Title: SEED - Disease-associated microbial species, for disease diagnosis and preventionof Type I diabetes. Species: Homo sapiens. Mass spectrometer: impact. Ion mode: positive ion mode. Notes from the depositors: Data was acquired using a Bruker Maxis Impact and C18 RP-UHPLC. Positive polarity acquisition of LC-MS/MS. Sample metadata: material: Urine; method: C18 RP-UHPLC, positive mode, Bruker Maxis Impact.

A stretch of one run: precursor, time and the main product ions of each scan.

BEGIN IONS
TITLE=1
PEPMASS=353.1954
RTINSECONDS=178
95.0871 7
102.0928 4
107.0853 4
111.0836 4
125.0618 5
130.0515 4
144.0952 4
145.0514 4
151.0376 5
151.0791 5
159.0920 4
170.0809 5
175.0970 4
183.0747 5
193.0866 4
197.0827 5
203.0780 4
211.1401 4
213.0417 7
222.0784 4
227.1062 19
229.0768 6
231.0560 18
243.0915 4
247.0874 5
247.1445 4
249.0650 10
287.0807 7
305.0938 4
335.1480 6
335.1958 6
337.1620 7
337.2148 4
351.1428 24
351.1819 31
353.1954 100
END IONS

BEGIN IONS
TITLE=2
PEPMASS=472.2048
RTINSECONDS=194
103.0390 1
108.0446 2
127.0399 3
156.0774 2
157.0772 3
158.0854 5
171.0928 5
181.0493 2
191.0835 2
211.1334 3
225.1058 1
233.0824 2
239.1305 1
241.1037 1
247.0905 3
251.1273 7
252.1293 2
261.1107 1
265.1068 3
265.1436 2
267.1550 2
275.0838 5
293.0921 2
390.2351 5
408.2410 5
409.2441 1
426.2002 3
427.1981 1
454.1943 44
455.1981 14
456.1888 2
469.1986 2
469.2442 3
470.2069 2
470.2406 1
472.2052 100
END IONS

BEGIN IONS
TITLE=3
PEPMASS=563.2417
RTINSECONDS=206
227.0617 4
245.0724 14
246.0760 1
261.0425 1
263.0826 21
264.0868 3
267.1594 8
281.0912 2
285.1323 2
299.0972 1
301.0989 40
302.1025 6
303.1012 1
305.1378 3
317.0717 1
319.1093 100
320.1129 14
321.1190 2
323.1014 1
563.2418 7
END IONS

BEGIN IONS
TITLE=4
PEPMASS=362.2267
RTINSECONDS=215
73.0313 5
89.0610 16
93.0717 4
97.0654 4
102.0688 6
105.0345 4
107.0504 6
107.0856 4
109.0683 3
111.0785 3
125.0608 4
133.0892 7
135.0807 4
137.0605 7
153.0570 5
161.0948 4
163.0750 6
163.1135 5
167.0721 14
181.0516 4
203.0806 3
203.1033 3
205.0630 6
219.0811 6
220.0865 4
233.0928 33
234.0981 3
247.1100 11
261.1294 6
275.1398 5
289.1542 10
317.1880 5
345.1840 100
346.1881 25
347.1885 4
360.1896 5
END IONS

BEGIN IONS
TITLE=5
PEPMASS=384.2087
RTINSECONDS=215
89.0602 17
107.0515 10
109.0653 10
111.0804 6
121.0688 6
123.0810 9
125.0622 6
133.0636 7
133.0861 20
135.0830 10
137.0626 6
137.0967 8
145.1036 7
147.1183 6
149.0989 8
151.0782 6
174.0751 7
177.1110 10
181.0901 6
183.0988 6
189.0449 7
195.1039 7
207.0576 9
231.0920 6
251.0790 8
267.0939 6
267.1208 7
277.0996 11
359.1842 8
364.1860 6
365.1959 19
365.2452 8
381.2021 19
381.7000 33
382.1954 36
384.2088 100
END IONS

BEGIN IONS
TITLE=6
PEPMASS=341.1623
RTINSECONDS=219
105.0349 6
109.0666 4
119.0878 3
123.0815 3
125.0617 4
125.0972 3
127.0406 5
131.0876 3
133.1060 3
136.0770 7
137.0973 3
139.0401 4
140.0449 3
141.0571 14
149.1001 4
151.0767 4
153.0553 6
155.0358 20
163.0767 6
164.0729 14
165.0946 3
167.0726 4
169.0515 36
170.0589 100
171.0639 8
181.0510 9
181.1723 34
247.0871 3
267.1594 11
275.2145 3
303.2093 4
321.1716 3
321.2191 8
339.1815 37
339.2315 6
341.1608 35
END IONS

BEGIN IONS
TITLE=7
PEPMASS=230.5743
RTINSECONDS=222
56.9661 1
77.0400 9
95.0501 12
96.0525 1
100.9928 2
105.0350 100
106.0385 11
117.0023 3
119.0034 3
123.0826 1
137.0138 2
145.0191 3
149.0616 49
150.0649 8
151.0723 1
160.9931 16
161.9960 1
163.0310 6
165.9965 1
179.0033 35
180.0073 3
181.0409 4
184.0059 1
197.0145 60
198.0178 5
199.0189 1
201.0052 1
202.0166 1
215.0251 79
216.0289 7
217.0300 2
219.0133 1
END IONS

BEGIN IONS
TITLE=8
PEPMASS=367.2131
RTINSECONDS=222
95.0502 1
105.0340 5
109.0654 2
111.0807 1
123.0804 2
131.0859 1
133.1011 1
139.0759 2
149.0619 5
152.0443 1
153.0919 1
163.0314 2
165.0563 1
165.0922 2
175.1139 2
179.0051 2
181.0421 3
191.1080 1
197.0146 3
207.0657 2
207.0992 1
215.0261 4
230.0736 2
249.1461 1
259.0911 2
263.1298 1
267.0540 2
283.0315 1
285.0704 2
291.1590 1
347.1938 3
348.1914 1
349.2014 25
350.2040 3
365.1968 23
367.2128 100
END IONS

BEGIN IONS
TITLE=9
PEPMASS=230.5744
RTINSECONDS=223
56.9673 1
77.0399 10
95.0510 11
96.0521 1
100.9920 3
105.0352 100
106.0390 10
117.0023 3
119.0038 2
137.0154 2
145.0193 3
149.0615 49
150.0658 7
160.9932 17
163.0298 5
165.9948 1
179.0038 30
180.0075 2
181.0417 3
182.9964 1
184.0055 1
197.0140 50
198.0182 6
201.0041 1
215.0252 78
216.0285 6
217.0291 1
219.0172 1
220.0293 1
END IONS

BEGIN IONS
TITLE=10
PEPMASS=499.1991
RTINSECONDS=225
125.0602 2
149.0630 1
151.0407 67
152.0434 6
153.0565 7
153.0925 1
154.0635 2
169.0524 8
170.0578 1
185.0833 19
186.0868 2
191.0340 2
192.0362 1
233.0798 2
249.0823 1
267.0912 4
279.1395 1
280.1443 2
281.1407 1
289.1451 10
290.1493 2
291.1271 2
291.1610 2
293.1405 1
295.0840 5
296.0886 1
297.1527 1
299.1579 1
313.0942 2
353.1093 2
371.1208 4
496.2701 1
496.6895 1
497.2054 2
497.2494 4
499.1983 100
END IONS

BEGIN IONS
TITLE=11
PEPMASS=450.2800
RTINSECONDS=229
89.0603 93
125.0966 38
127.0774 35
133.0673 42
133.0881 100
135.0818 42
137.0604 37
149.0969 39
151.0397 44
151.0771 38
153.0943 55
155.1103 42
163.0764 39
167.0701 75
181.0526 35
233.0805 99
235.0983 43
237.1123 40
239.1287 37
247.1055 37
251.1297 36
261.1077 39
265.1466 72
267.1201 50
267.1632 36
275.0836 57
289.1085 48
301.0987 41
431.2123 37
433.2262 93
434.2345 44
435.2381 67
435.2738 64
447.2369 90
448.2104 75
448.2438 88
END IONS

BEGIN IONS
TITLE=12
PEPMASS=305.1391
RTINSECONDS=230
79.0566 5
81.0711 4
93.0703 5
97.0662 4
105.0697 5
107.0874 3
109.0641 4
119.0869 3
123.0815 7
125.0612 3
127.0763 3
133.1012 4
135.0814 3
137.0618 3
139.0733 3
139.1145 4
145.1014 3
147.0811 3
147.1178 3
149.0958 3
151.0746 6
154.0869 5
159.1196 3
161.0978 4
179.1300 3
195.0719 3
215.0267 4
227.0621 3
239.0626 3
245.0724 6
257.0727 3
259.1705 8
263.0836 4
288.1961 7
303.1191 5
305.1393 100
END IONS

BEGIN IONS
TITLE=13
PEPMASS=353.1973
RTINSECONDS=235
99.0460 2
107.0496 2
107.0852 2
109.0664 2
121.0657 2
121.1022 2
123.0831 4
125.0622 2
125.0973 2
135.0805 2
136.0780 2
137.0980 2
147.1189 2
149.0999 2
151.0766 2
153.0936 2
164.0727 3
167.0683 3
179.1115 2
182.0826 2
193.1221 2
215.0664 2
235.0958 6
236.1018 2
251.1276 3
263.2157 4
277.1121 3
281.2271 2
333.1343 2
333.1724 3
333.2062 5
335.1935 2
335.2336 3
351.1839 40
351.2182 100
353.1983 26
END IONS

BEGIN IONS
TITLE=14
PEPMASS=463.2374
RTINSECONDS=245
107.0504 100
108.0540 9
121.0666 4
125.0977 2
131.0511 18
133.0658 11
145.0658 5
147.0819 16
149.0611 3
159.0826 3
161.0998 2
171.0822 4
173.0617 18
173.0971 5
174.0639 2
175.1139 2
187.1146 6
189.1298 24
190.1321 3
197.0631 4
199.0800 2
211.0777 7
213.1297 4
215.0731 2
225.0956 3
233.0845 3
281.1564 7
283.1718 37
284.1765 7
307.1740 7
319.1747 4
349.1848 7
373.1865 3
461.2167 4
461.2641 4
463.2367 10
END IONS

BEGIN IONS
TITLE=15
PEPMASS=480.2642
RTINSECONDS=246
85.0293 10
97.0308 5
107.0507 100
108.0540 11
123.0462 10
123.0806 4
125.0975 4
127.0404 7
133.0657 8
139.0770 4
145.0526 10
147.0820 13
149.0610 4
151.0778 4
153.0913 6
161.0982 4
165.0941 5
189.0953 5
189.1303 27
193.0876 4
231.1275 6
249.1136 5
251.0965 15
267.1604 8
283.1728 43
284.1756 13
299.1669 5
317.0876 4
355.1260 7
357.1408 15
363.1814 4
461.2525 5
465.2537 5
477.2517 21
478.2572 13
480.2672 13
END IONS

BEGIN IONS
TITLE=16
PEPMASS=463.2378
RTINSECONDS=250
107.0504 100
108.0535 8
121.0661 7
131.0509 47
132.0543 5
133.0662 18
145.0665 13
147.0826 20
149.0616 12
157.0670 7
159.0823 9
161.0991 4
171.0827 8
173.0621 50
173.0983 14
174.0653 7
185.0984 5
187.1136 18
189.1301 19
197.0629 8
203.0727 5
213.0951 4
213.1309 10
215.0724 5
233.0829 6
283.1732 14
295.1741 4
307.1731 25
308.1766 6
319.1735 9
331.1725 5
349.1849 18
350.1864 5
373.1861 6
461.2243 4
463.2376 6
END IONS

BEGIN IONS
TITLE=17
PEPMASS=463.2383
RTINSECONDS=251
107.0504 100
108.0539 8
121.0662 7
131.0509 51
132.0536 5
133.0667 20
145.0674 12
147.0826 23
149.0615 10
157.0672 9
159.0815 7
161.0987 6
171.0829 8
173.0617 44
173.0979 13
174.0653 7
185.0983 5
187.1141 17
189.1293 18
197.0623 7
203.0719 5
213.0950 5
213.1294 9
215.0736 8
233.0844 7
283.1729 11
307.1729 23
308.1766 6
319.1738 10
349.1848 17
350.1878 4
373.1846 5
461.1890 4
461.2272 5
461.2621 5
463.2382 12
END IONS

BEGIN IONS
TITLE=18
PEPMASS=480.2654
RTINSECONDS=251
85.0309 5
97.1009 4
107.0502 100
108.0529 8
125.0979 8
127.0391 4
133.0660 7
135.0831 4
137.0622 4
141.0924 4
145.0515 5
147.0818 14
149.0983 4
151.0772 10
153.0939 4
158.9984 8
163.1158 4
171.1005 4
175.1155 4
177.0098 4
179.0728 5
189.1299 24
190.1322 5
227.1314 8
245.1409 7
251.0949 4
267.1233 4
267.1642 4
271.1199 4
283.1729 38
284.1771 10
459.2363 4
461.2504 5
477.2541 19
478.2587 13
480.2660 11
END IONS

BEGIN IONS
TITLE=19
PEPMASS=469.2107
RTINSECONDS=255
107.0874 3
121.1011 3
123.0825 5
125.0973 4
133.1031 3
139.0751 2
141.0934 3
151.0761 5
151.1109 3
153.0936 4
155.1097 3
165.0939 4
171.1063 2
183.1027 3
187.1451 6
189.1160 3
204.1404 3
225.0761 13
225.1140 2
227.1299 6
245.1420 8
247.1379 2
253.0794 2
261.1116 2
263.0854 3
265.1481 3
267.1254 6
271.0892 5
289.0999 10
351.1808 5
409.2282 5
449.2567 9
466.2539 8
466.2880 8
467.2676 49
469.2101 100
END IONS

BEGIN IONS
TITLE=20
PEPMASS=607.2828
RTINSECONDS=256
85.0302 13
97.0294 12
99.0454 11
103.0401 53
107.0504 18
109.0298 9
127.0405 99
128.0444 6
145.0515 100
146.0546 6
147.0828 4
163.0621 31
164.0656 2
169.0522 5
173.0627 3
187.0637 10
187.1148 3
189.1290 3
197.0614 2
205.0737 8
229.0736 3
247.0847 6
253.0762 2
271.0839 10
283.1735 6
289.0952 6
307.1075 9
307.1675 4
319.1743 2
321.1730 2
323.1885 2
335.1882 6
349.1857 7
373.1856 5
391.1920 5
605.3078 4
END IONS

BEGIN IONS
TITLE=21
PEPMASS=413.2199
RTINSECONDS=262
95.0875 5
97.0668 5
99.0464 8
107.0881 9
109.0687 4
111.0827 7
121.1033 5
123.0821 5
125.0620 5
125.0975 14
131.0875 4
133.1019 4
135.0831 5
137.0978 4
139.0774 5
153.0944 6
155.1087 4
163.1148 4
165.0920 5
167.1094 5
175.1152 4
179.1102 5
189.1142 6
197.0820 4
203.1306 6
211.1003 7
225.1151 7
227.1317 8
245.1411 5
291.1145 4
410.2273 5
410.2694 8
411.2054 13
411.2408 11
411.2824 8
413.2205 100
END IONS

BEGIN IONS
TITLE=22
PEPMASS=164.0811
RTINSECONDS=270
77.0400 19
95.0507 27
96.0529 2
105.0364 100
106.0394 9
END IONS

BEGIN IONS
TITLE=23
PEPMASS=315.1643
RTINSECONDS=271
79.0557 1
81.0711 1
95.0498 2
105.0352 10
107.0507 37
107.0883 2
108.0537 1
109.0654 1
111.0443 2
119.0505 1
121.0301 100
121.0654 1
122.0330 7
123.0436 3
123.0813 1
131.0862 2
133.0672 6
133.1031 2
135.0819 1
137.0619 4
137.0967 1
144.0596 2
146.0706 1
149.0619 22
150.0649 3
151.0426 2
151.1256 4
153.0932 1
157.0668 3
157.1052 2
159.0829 11
160.0844 2
161.0989 12
185.0982 4
215.0268 1
279.1416 2
END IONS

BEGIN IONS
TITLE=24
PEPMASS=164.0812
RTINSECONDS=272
77.0400 22
78.0435 2
95.0503 29
96.0546 1
105.0366 100
106.0405 8
END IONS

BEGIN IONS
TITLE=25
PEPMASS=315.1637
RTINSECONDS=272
81.0721 5
93.0725 5
95.0508 6
97.0638 2
105.0355 22
105.0714 4
106.0393 3
107.0513 40
108.0535 4
109.0678 4
119.0858 3
121.0304 100
122.0328 4
123.0830 4
125.0973 3
133.0658 6
133.1021 3
137.0615 6
139.0756 2
147.0828 3
149.0618 53
149.0951 3
150.0637 6
153.0904 3
157.0676 4
159.0833 11
161.0988 13
163.0758 3
163.1143 3
165.0939 3
185.0965 6
197.0175 3
209.0630 25
215.0266 6
263.0832 3
315.1598 3
END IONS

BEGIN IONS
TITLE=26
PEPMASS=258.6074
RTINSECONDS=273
77.0411 4
95.0510 5
97.0654 1
105.0354 100
106.0374 8
112.9920 1
115.0075 1
123.0447 1
131.0043 1
135.0830 1
145.1033 1
149.0116 1
151.0282 1
157.1017 1
160.9932 5
163.0778 45
164.0813 6
172.0762 1
179.0039 12
180.0093 2
183.0360 1
189.0471 2
191.0647 2
193.0228 1
197.0145 21
198.0217 1
203.0618 2
209.0703 2
211.0305 3
213.0798 2
215.0262 27
216.0271 3
217.0277 1
229.0383 1
233.0390 2
END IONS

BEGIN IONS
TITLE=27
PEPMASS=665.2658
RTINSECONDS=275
107.0863 1
125.0595 1
139.0798 1
149.0983 1
161.1010 1
181.0522 20
182.0549 6
183.0573 2
183.1058 1
191.1090 1
227.1343 2
245.1421 1
261.1154 3
287.0841 1
325.0955 1
339.1797 1
341.1216 2
343.1064 2
349.2027 3
357.1433 2
367.1845 1
425.2135 3
426.1897 1
427.1667 2
429.1958 1
431.2205 2
443.2011 1
457.1831 9
458.1853 4
469.1816 1
647.3705 1
662.3345 2
663.2560 1
663.3725 3
663.4155 4
665.2666 100
END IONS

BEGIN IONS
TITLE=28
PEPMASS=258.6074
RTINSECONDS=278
56.9675 2
77.0395 4
79.0547 2
91.0538 2
95.0844 2
105.0354 100
105.0698 3
106.0380 13
107.0436 1
112.9939 1
117.0690 2
119.0868 2
123.0466 4
131.0025 2
131.0872 2
133.0214 2
139.0763 2
147.1203 1
149.0205 2
160.9927 5
161.9996 1
163.0777 40
164.0807 5
169.0535 1
179.0047 19
180.0092 2
189.0419 2
191.0602 3
197.0157 33
198.0207 3
207.0568 2
209.0721 1
215.0266 33
216.0262 2
233.0403 2
245.0788 2
END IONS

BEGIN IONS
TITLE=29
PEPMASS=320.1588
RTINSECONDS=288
107.0509 100
108.0542 8
109.0242 2
121.0670 2
133.0682 5
144.0352 3
147.0826 6
153.0404 2
161.0658 5
170.0701 61
179.0753 27
181.0190 2
188.0813 31
189.1304 3
197.0868 6
207.0394 2
215.0767 3
225.0453 2
231.0724 8
232.0753 1
233.0877 14
234.0934 2
235.0660 2
245.0899 2
249.0838 25
250.0903 3
251.0997 26
252.1022 3
253.0789 6
263.1003 3
267.0948 47
268.0978 4
269.1098 5
281.1103 2
285.1046 4
287.1218 2
END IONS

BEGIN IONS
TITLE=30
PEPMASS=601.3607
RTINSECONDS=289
107.0508 100
108.0541 8
121.0664 1
133.0668 8
147.0827 10
148.0863 1
175.1143 1
189.1305 36
190.1341 5
265.1632 1
283.1737 92
284.1774 20
285.1804 2
END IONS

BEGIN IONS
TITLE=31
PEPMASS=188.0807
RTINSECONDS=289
77.0409 5
79.0554 4
91.0566 8
103.0561 4
105.0037 3
105.0472 7
105.0717 16
107.0507 83
108.0533 8
109.0244 2
115.0553 4
117.0728 4
119.0882 8
121.0669 100
122.0709 9
129.0723 8
131.0502 5
131.0879 2
132.0582 12
133.0672 61
134.0717 5
135.0824 4
141.0217 2
145.0678 6
146.0732 6
147.0829 96
148.0859 16
151.0091 3
155.0641 2
159.0815 4
163.0090 2
165.0255 2
171.1206 5
177.9994 3
179.0763 5
181.0180 4
END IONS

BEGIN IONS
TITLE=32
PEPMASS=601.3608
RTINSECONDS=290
107.0508 100
108.0543 8
121.0665 1
133.0670 8
147.0826 9
175.1147 1
189.1305 34
190.1340 5
265.1627 1
283.1738 78
284.1774 17
285.1804 2
END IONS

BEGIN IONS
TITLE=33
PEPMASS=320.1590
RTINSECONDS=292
93.0701 2
95.0879 2
105.0720 4
107.0504 100
108.0526 6
109.0679 3
123.0800 3
133.0671 8
144.0346 3
147.0821 7
153.0398 2
161.0648 7
162.0955 4
170.0698 61
172.0741 3
179.0755 27
187.0301 2
188.0805 32
197.0857 4
215.0789 2
229.0566 3
231.0725 10
233.0888 16
235.0716 3
245.0893 2
249.0841 31
250.0895 5
251.0986 28
252.1019 5
253.0767 3
267.0947 48
268.0979 9
269.1055 4
285.1049 3
287.1216 3
318.2493 3
END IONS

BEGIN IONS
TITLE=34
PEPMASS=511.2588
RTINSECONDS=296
95.0877 1
109.0669 2
125.0981 3
139.0765 1
147.1183 1
149.0995 2
153.0943 1
155.1093 1
161.0978 1
163.1158 2
165.0928 2
183.1045 2
193.1249 2
207.1394 1
209.1220 1
211.1353 2
247.0902 3
249.1487 2
261.1143 1
267.0936 2
267.1266 3
267.1636 2
285.1058 8
286.1130 2
293.2140 2
303.1172 2
323.1504 1
351.2159 1
369.2008 2
385.1975 2
387.2117 5
388.2162 1
508.2678 3
508.3082 3
509.2843 12
511.2594 100
END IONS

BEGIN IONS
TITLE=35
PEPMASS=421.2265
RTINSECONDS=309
95.0871 3
97.1024 3
107.0857 2
119.0895 4
121.0659 3
123.0793 4
123.1169 3
125.0985 4
126.0557 3
133.1054 3
135.0810 3
135.1203 3
137.0981 3
147.1207 3
151.1141 4
165.0935 3
173.1350 3
189.1136 4
191.1084 4
211.0984 9
219.1050 2
227.1359 4
233.1184 22
234.1152 4
245.1419 3
263.0847 3
263.1298 3
265.1465 3
291.2021 3
361.2059 3
361.2390 3
405.2332 2
418.2343 7
418.2990 3
419.2477 100
421.2276 30
END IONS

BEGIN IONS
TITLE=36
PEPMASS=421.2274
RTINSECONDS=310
81.0715 2
97.0645 1
97.1029 2
101.0631 1
107.0882 2
109.1032 3
119.0895 2
123.0420 1
125.0965 2
126.0572 3
133.1046 2
141.0930 2
145.1043 2
147.0841 2
155.1054 1
157.1015 1
163.1156 1
165.0938 2
167.0718 1
167.1086 2
179.0721 1
203.1035 2
206.0854 1
211.0967 4
227.1340 1
233.1191 11
234.1196 2
245.0748 3
247.1348 1
249.1539 2
263.0843 2
309.1709 2
418.2280 2
418.2758 3
419.2471 100
421.2267 21
END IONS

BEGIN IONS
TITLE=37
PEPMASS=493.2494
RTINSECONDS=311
81.0722 2
107.0875 2
109.1035 2
125.0971 4
127.1130 2
145.1038 2
149.0966 2
153.0925 1
155.1097 2
163.1144 2
165.0938 2
167.0737 3
167.1093 2
171.1056 2
189.1162 2
191.1133 1
211.0984 1
227.1332 2
245.0740 2
245.1439 5
246.1454 2
249.1146 49
250.1180 6
263.0817 1
267.1255 4
291.1290 2
303.1600 2
305.1414 20
306.1451 3
475.2790 1
490.2620 2
490.2922 3
490.3485 1
491.2707 17
491.2973 14
493.2490 100
END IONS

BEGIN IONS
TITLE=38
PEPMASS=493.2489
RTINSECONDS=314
95.0887 1
99.0469 2
107.0854 2
123.0834 2
125.0973 3
133.1055 2
135.0841 2
149.0973 3
151.0703 2
151.1153 2
153.0933 2
155.1102 3
161.1332 2
165.0943 2
167.0725 4
167.1079 1
189.1133 2
191.1073 2
207.1085 1
227.1370 2
245.0770 2
245.1469 2
249.1129 5
263.0828 2
265.1486 2
267.1641 2
277.1880 2
305.1421 3
333.1763 2
335.1881 2
490.2571 3
490.2966 3
490.3490 2
491.2729 18
491.3046 18
493.2497 100
END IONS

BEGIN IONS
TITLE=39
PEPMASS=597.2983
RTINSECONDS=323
125.0977 2
157.0900 1
183.0660 2
189.1160 2
197.0820 3
199.1006 1
211.0987 5
212.1030 1
213.1134 1
227.1316 3
228.1351 1
245.1425 1
249.1124 1
267.1612 1
269.1421 1
349.1731 1
349.2043 3
351.2213 6
352.2226 1
353.2085 1
353.2354 2
371.2181 1
379.2141 1
385.1978 1
387.2130 2
401.2207 1
409.1900 17
410.1942 3
423.2057 10
424.2116 2
425.2108 1
437.2238 6
438.2278 2
594.3508 3
595.3531 8
597.2985 100
END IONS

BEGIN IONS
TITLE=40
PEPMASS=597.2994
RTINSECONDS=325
121.1011 1
125.0988 4
127.0778 1
151.1131 2
155.1107 2
183.0665 3
189.1157 3
193.1259 2
197.0828 2
199.1011 1
209.1192 1
211.0985 6
227.1317 5
245.1419 1
267.1613 3
275.2047 1
335.1865 1
349.2039 2
351.1844 2
351.2214 4
353.2056 2
379.2140 2
387.2080 2
409.1895 18
409.2639 1
410.1939 5
415.2405 3
423.2079 4
437.2227 8
438.2263 3
455.2285 1
577.3314 2
579.3588 2
594.3483 6
595.3563 25
597.2989 100
END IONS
